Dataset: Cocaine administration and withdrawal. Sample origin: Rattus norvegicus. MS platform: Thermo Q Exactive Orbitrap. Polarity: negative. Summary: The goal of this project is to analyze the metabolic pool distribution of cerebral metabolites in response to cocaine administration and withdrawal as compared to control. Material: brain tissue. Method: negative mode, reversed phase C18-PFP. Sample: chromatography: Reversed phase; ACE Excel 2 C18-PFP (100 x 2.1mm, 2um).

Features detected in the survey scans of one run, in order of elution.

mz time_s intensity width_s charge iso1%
272.1 142 9.7e3 2 - -
394.1 142 7.3e3 3 - -
310.1 142 5.2e3 3 - -
706.3 143 1.5e4 3 - -
383.3 143 1.3e4 2 1 21
325.1 143 1.2e4 2 - -
326.1 143 9.5e3 3 - -
178.1 143 7.0e3 2 - -
411.2 143 5.9e3 4 - -
429.1 143 5.4e3 3 1 26
222.0 143 5.3e3 2 - -
267.1 143 3.6e4 2 1 13
445.2 143 1.4e4 2 - -
706.9 143 1.0e4 3 - -
648.1 143 6.4e3 4 - -
444.2 143 5.8e3 3 - -
458.2 144 1.6e4 2 1 27
421.2 144 6.6e3 3 - -
480.1 144 5.3e3 3 - -
852.2 144 1.0e4 2 1 74
572.2 144 8.4e3 4 1 54
583.2 144 5.6e3 3 1 60
370.2 144 5.2e3 6 - -
260.1 145 3.9e4 2 - -
322.1 145 2.7e4 2 1 19
284.2 145 9.3e3 2 - -
170.1 145 5.4e3 2 - -
288.1 146 1.4e4 2 1 25
373.1 146 1.2e4 3 - -
165.0 146 9.3e3 4 - -
224.0 146 8.8e3 2 - -
471.2 146 7.6e3 2 - -
207.0 146 6.8e3 2 - -
314.2 146 6.5e3 2 - -
195.1 146 6.2e3 2 - -
192.1 146 6.1e3 2 - -
580.2 146 1.5e4 3 1 39
261.2 146 1.3e4 3 - -
802.1 146 9.4e3 2 1 39
431.2 146 6.7e3 2 - -
387.2 146 5.9e3 3 - -
506.1 147 6.8e3 2 - -
507.0 147 5.6e3 2 - -
253.2 147 5.5e3 3 - -
275.2 147 1.7e4 2 1 15
127.1 147 7.5e3 3 - -
227.1 148 2.2e4 2 1 13
457.0 148 1.2e4 2 - -
468.1 148 1.1e4 2 1 21
577.2 148 7.7e3 2 - -
446.1 148 4.3e4 2 1 22
273.1 148 2.6e4 2 1 19
417.3 148 9.8e3 2 - -
576.2 148 9.3e3 2 - -
222.5 148 5.6e3 3 - -
410.1 149 1.1e4 2 - -
690.1 150 7.8e3 3 - -
380.1 150 4.0e4 2 1 21
931.7 150 7.7e3 6 - -
363.1 150 5.8e3 3 - -
351.1 151 2.0e4 2 1 21
245.2 151 1.1e4 2 - -
515.2 151 9.6e3 2 - -
264.2 151 5.7e3 2 - -
323.2 151 5.5e3 2 - -
450.2 151 5.3e3 2 - -
126.1 151 1.5e4 2 - -
502.3 151 8.2e3 5 1 39
953.6 151 7.1e3 3 1 78
667.3 151 5.4e3 3 - -
975.3 151 5.6e3 4 - -
221.0 152 3.0e4 2 - -
144.0 152 1.8e4 2 1 19
214.1 152 1.1e4 2 - -
543.2 153 1.3e4 2 1 38
462.2 153 8.5e3 2 1 42
226.2 153 8.8e3 21 - -
427.2 153 8.3e3 2 - -
389.2 154 3.9e4 2 1 17
388.3 154 6.3e3 3 - -
330.2 154 5.4e3 4 - -
215.1 154 1.3e4 2 - -
265.1 154 1.1e4 2 1 21
302.2 154 9.5e3 3 1 30
617.4 154 7.3e3 2 - -
259.1 154 6.9e3 2 - -
173.1 154 5.3e3 3 - -
486.2 155 1.7e4 2 1 33
657.2 155 1.7e4 2 1 31
508.1 155 8.0e3 2 - -
576.2 156 1.1e4 4 - -
478.2 156 8.4e3 4 - -
852.1 156 5.5e3 3 - -
271.2 156 2.7e4 3 1 17
436.2 156 1.0e4 4 1 46
829.1 156 8.6e3 3 1 39
454.1 156 5.7e3 4 - -
278.1 156 5.3e3 2 - -
353.2 157 2.0e4 2 1 23
312.2 157 7.0e3 2 - -
288.2 157 8.5e3 3 - -
409.3 158 1.2e4 3 - -
123.1 158 5.6e3 3 - -
833.9 158 5.3e3 3 1 77
411.1 158 2.5e4 3 1 23
428.9 158 1.6e4 2 1 25
823.1 158 1.0e4 3 1 51
727.5 158 9.5e3 3 - -
811.9 158 8.6e3 4 1 52
778.4 158 6.0e3 2 - -
509.0 158 6.0e3 3 - -
876.1 158 6.0e3 4 - -
841.1 158 5.2e3 3 1 69
451.1 158 8.3e3 3 - -
901.1 159 5.8e3 7 - -
501.2 159 5.7e3 2 - -
381.3 159 1.0e4 3 1 40
254.1 159 8.2e3 2 - -
334.2 159 7.6e3 3 - -
444.0 160 1.1e4 4 - -
342.3 160 6.3e3 2 - -
241.2 160 6.0e3 3 - -
405.2 160 5.6e3 4 - -
424.1 160 3.4e4 4 1 27
387.1 160 2.1e4 2 1 22
849.0 160 5.6e3 5 - -
445.1 160 5.3e3 5 - -
485.2 160 5.3e3 3 - -
407.2 160 5.2e3 4 1 36
966.2 161 5.2e3 4 1 53
271.1 161 1.9e4 2 1 19
672.4 162 6.5e3 2 - -
781.0 162 5.9e3 3 - -
571.3 162 3.3e4 2 1 28
373.2 162 1.1e4 2 1 34
522.2 162 1.1e4 3 1 33
471.3 162 7.8e3 2 - -
381.2 162 7.5e3 3 - -
784.4 162 6.6e3 4 - -
940.4 162 5.2e3 4 1 64
785.2 163 1.2e4 3 - -
468.2 163 9.5e3 2 - -
815.1 163 9.3e3 5 - -
399.5 163 7.1e3 2 - -
905.0 163 6.9e3 2 1 49
882.4 163 5.9e3 1 - -
293.2 163 5.7e3 2 - -
222.6 163 3.4e4 2 - -
860.1 163 8.3e3 4 - -
837.1 163 6.7e3 4 - -
436.1 164 4.1e4 3 1 33
355.1 164 2.9e4 2 1 20
828.1 164 2.0e4 2 - -
206.6 164 1.1e4 2 - -
874.1 164 1.0e4 2 1 65
304.1 164 6.5e3 3 - -
867.1 164 5.7e3 4 - -
476.1 164 5.2e3 4 - -
601.9 164 2.4e4 3 1 28
338.2 164 1.6e4 7 - -
873.1 164 1.4e4 2 1 53
309.2 164 1.0e4 2 - -
859.5 164 6.9e3 3 - -
512.0 164 5.6e3 4 - -
534.1 165 5.9e3 5 - -
378.1 165 2.7e4 2 1 30
242.2 165 1.7e4 2 1 25
380.2 165 1.6e4 2 - -
467.2 165 1.0e4 2 - -
938.8 165 6.6e3 8 - -
816.2 165 5.7e3 3 - -
230.2 165 1.4e4 2 1 20
480.3 165 6.7e3 3 - -
372.3 166 6.6e3 2 - -
756.4 166 6.5e3 2 1 43
425.2 166 6.1e3 3 - -
827.1 166 6.0e3 7 - -
723.0 167 1.2e4 2 - -
388.2 167 6.3e3 3 - -
487.1 167 5.8e3 5 - -
913.4 167 5.5e3 3 1 66
911.3 167 1.3e4 2 - -
305.1 167 9.1e3 2 - -
370.1 167 7.3e3 2 - -
861.1 167 6.7e3 7 - -
908.2 167 6.4e3 4 - -
853.7 167 5.7e3 2 - -
413.4 168 8.4e3 2 - -
265.1 168 2.8e4 2 - -
410.3 168 2.2e4 2 1 30
264.2 169 8.1e3 4 - -
263.1 169 2.6e4 2 - -
379.2 169 1.4e4 2 - -
952.0 169 9.6e3 5 - -
229.1 169 8.1e3 2 - -
865.4 170 9.7e3 2 - -
671.8 170 6.7e3 4 - -
430.2 170 6.6e3 2 - -
815.1 170 5.9e3 4 - -
653.1 170 1.5e4 2 1 27
515.4 170 8.7e3 2 1 41
979.7 171 5.3e3 7 1 51
206.0 171 2.6e4 2 - -
699.1 172 1.5e4 3 - -
168.1 172 8.9e3 2 - -
359.3 172 6.7e3 3 - -
350.2 172 2.4e4 2 1 30
340.3 172 2.3e4 2 1 28
898.0 172 1.7e4 2 - -
263.1 172 1.4e4 2 - -
465.2 172 1.1e4 2 - -
282.0 172 8.9e3 2 - -
238.1 172 8.9e3 4 - -
267.2 172 8.1e3 2 - -
850.2 172 6.7e3 4 - -
860.1 172 5.7e3 2 - -
482.1 172 5.4e3 5 - -
640.1 172 2.1e4 2 - -
495.1 172 1.1e4 3 - -
551.2 172 1.0e4 3 - -
332.1 172 1.0e4 2 - -
548.9 172 9.4e3 2 - -
660.1 172 8.5e3 3 1 58
728.2 172 7.0e3 7 - -
756.2 172 6.6e3 6 - -
585.0 172 6.5e3 2 - -
739.4 172 6.3e3 2 - -
636.4 172 6.1e3 4 - -
575.1 172 5.9e3 1 - -
772.1 172 5.8e3 3 - -
742.1 172 5.7e3 2 - -
497.2 172 5.6e3 4 - -
300.2 172 5.6e3 2 - -
770.1 172 5.5e3 2 - -
637.3 172 5.5e3 5 - -
839.0 173 3.1e4 2 1 68
330.1 173 2.6e4 3 1 30
844.1 173 2.5e4 2 1 46
318.2 173 1.6e4 2 - -
437.1 173 1.5e4 3 - -
240.2 173 1.2e4 3 - -
848.1 173 9.6e3 2 - -
284.1 173 8.7e3 2 - -
643.5 173 8.7e3 2 - -
863.0 173 8.1e3 2 1 50
860.8 173 7.7e3 1 - -
279.2 173 7.3e3 2 - -
296.1 173 7.1e3 2 - -
588.1 173 7.1e3 4 - -
388.2 173 6.7e3 2 - -
953.5 173 6.6e3 2 - -
957.5 173 6.0e3 2 - -
477.2 173 5.7e3 4 - -
969.0 173 5.6e3 5 - -
596.7 173 5.2e3 2 - -
841.0 173 3.0e4 3 - -
842.0 173 2.8e4 2 - -
843.0 173 2.6e4 2 - -
692.0 173 2.4e4 2 1 41
183.1 173 1.6e4 2 - -
424.2 173 1.1e4 3 1 35
859.4 173 9.9e3 4 - -
634.3 173 9.3e3 3 - -
447.2 173 9.0e3 3 - -
894.4 173 8.9e3 3 - -
892.1 173 8.6e3 3 - -
875.2 173 7.1e3 4 - -
858.1 173 7.0e3 2 - -
690.7 173 6.7e3 3 - -
659.1 173 6.5e3 2 - -
591.1 173 6.2e3 4 - -
441.1 173 6.1e3 3 - -
286.2 173 6.0e3 4 - -
406.2 173 6.0e3 2 - -
884.2 173 5.9e3 2 - -
800.2 173 5.9e3 3 - -
679.2 173 5.7e3 3 - -
578.3 173 5.5e3 2 - -
633.3 173 5.5e3 4 - -
655.3 173 5.2e3 4 - -
302.2 174 3.9e4 2 - -
456.2 174 1.9e4 2 - -
328.3 174 1.8e4 2 - -
509.4 174 1.6e4 2 1 46
786.0 174 1.4e4 4 - -
748.4 174 1.4e4 6 - -
994.8 174 1.1e4 3 - -
258.2 174 1.1e4 2 - -
519.0 174 1.1e4 2 - -
641.1 174 1.0e4 2 - -
435.1 174 1.0e4 2 - -
403.0 174 1.0e4 2 - -
555.1 174 9.7e3 2 - -
662.1 174 9.1e3 3 1 49
319.2 174 8.5e3 3 - -
479.0 174 8.2e3 3 - -
522.1 174 7.8e3 2 - -
459.2 174 7.7e3 4 - -
455.5 174 7.1e3 3 - -
639.6 174 7.0e3 3 - -
701.0 174 6.9e3 5 1 39
390.2 174 6.6e3 3 - -
385.2 174 6.4e3 7 - -
644.1 174 6.3e3 4 - -
466.2 174 6.2e3 6 - -
741.1 174 6.1e3 4 - -
855.1 174 5.9e3 2 - -
886.1 174 5.8e3 2 - -
354.2 174 5.8e3 5 - -
542.2 174 5.6e3 3 - -
579.1 174 5.6e3 4 - -
207.1 174 5.4e3 5 - -
178.1 174 5.3e3 2 - -
498.2 174 5.2e3 2 - -
948.9 174 5.2e3 3 - -
939.8 174 5.2e3 6 - -
428.2 174 2.0e4 2 1 30
474.3 174 1.8e4 3 1 26
540.2 174 1.8e4 2 1 42
804.0 174 1.2e4 3 - -
438.3 174 1.2e4 2 - -
735.0 174 1.1e4 3 - -
638.0 174 1.1e4 3 - -
803.2 174 1.0e4 3 - -
988.9 174 9.0e3 4 - -
686.1 174 8.8e3 2 - -
213.1 174 8.6e3 2 - -
518.1 174 8.6e3 3 - -
577.7 174 8.1e3 3 - -
439.1 174 8.0e3 4 1 41
694.2 174 7.7e3 4 1 49
750.8 174 7.4e3 2 - -
635.4 174 7.3e3 3 - -
657.9 174 7.3e3 3 - -
730.2 174 7.2e3 3 - -
980.7 174 7.0e3 3 1 64
779.4 174 6.7e3 2 1 73
343.2 174 6.7e3 5 - -
959.0 174 6.4e3 2 - -
587.0 174 6.2e3 4 - -
355.3 174 6.0e3 3 - -
993.9 174 5.9e3 7 - -
356.3 174 5.8e3 3 - -
666.1 174 5.5e3 3 - -
716.7 174 5.4e3 4 - -
856.1 174 5.4e3 4 - -
581.1 175 3.5e4 2 1 28
583.1 175 2.7e4 3 1 24
443.9 175 2.6e4 2 1 27
738.0 175 2.1e4 2 - -
558.9 175 1.4e4 2 - -
585.3 175 1.4e4 3 - -
560.4 175 1.3e4 2 - -
963.9 175 9.2e3 5 - -
943.7 175 8.9e3 2 1 56
760.1 175 8.9e3 2 - -
942.6 175 8.9e3 4 - -
956.7 175 8.1e3 3 - -
835.0 175 6.2e3 5 1 63
941.5 175 6.0e3 4 - -
983.9 175 5.9e3 3 - -
592.2 175 5.8e3 5 1 52
909.1 175 5.2e3 3 - -
900.0 175 3.0e4 2 1 42
783.2 175 2.0e4 3 1 47
272.1 175 1.2e4 4 - -
920.1 175 7.1e3 6 1 42
909.9 175 7.1e3 2 - -
965.9 175 7.0e3 5 1 63
908.7 175 6.4e3 3 - -
945.5 175 6.3e3 3 - -
729.4 175 5.6e3 7 - -
467.2 175 5.5e3 3 - -
270.0 175 3.4e4 5 - -
607.9 175 3.0e4 3 1 30
731.8 175 2.2e4 2 - -
491.0 175 1.6e4 2 1 42
605.1 175 1.0e4 4 - -
990.9 175 8.6e3 3 - -
269.4 175 5.4e3 3 - -
363.1 176 3.7e4 4 1 21
338.2 176 1.4e4 2 - -
734.0 176 1.0e4 3 - -
718.9 176 9.8e3 3 - -
628.1 176 6.2e3 4 - -
729.0 176 5.3e3 4 - -
990.0 176 7.2e3 3 - -
193.1 176 7.1e3 3 - -
458.1 176 6.9e3 5 - -
764.4 176 6.4e3 3 - -
384.0 177 1.1e4 5 - -
776.1 177 5.4e3 8 - -
382.0 177 2.2e4 4 1 32
765.0 177 1.1e4 3 1 62
767.0 177 1.1e4 3 1 59
787.9 177 6.7e3 3 - -
864.7 177 6.7e3 4 - -
857.6 177 5.6e3 2 - -
601.9 178 8.4e3 3 - -
603.8 178 7.9e3 3 - -
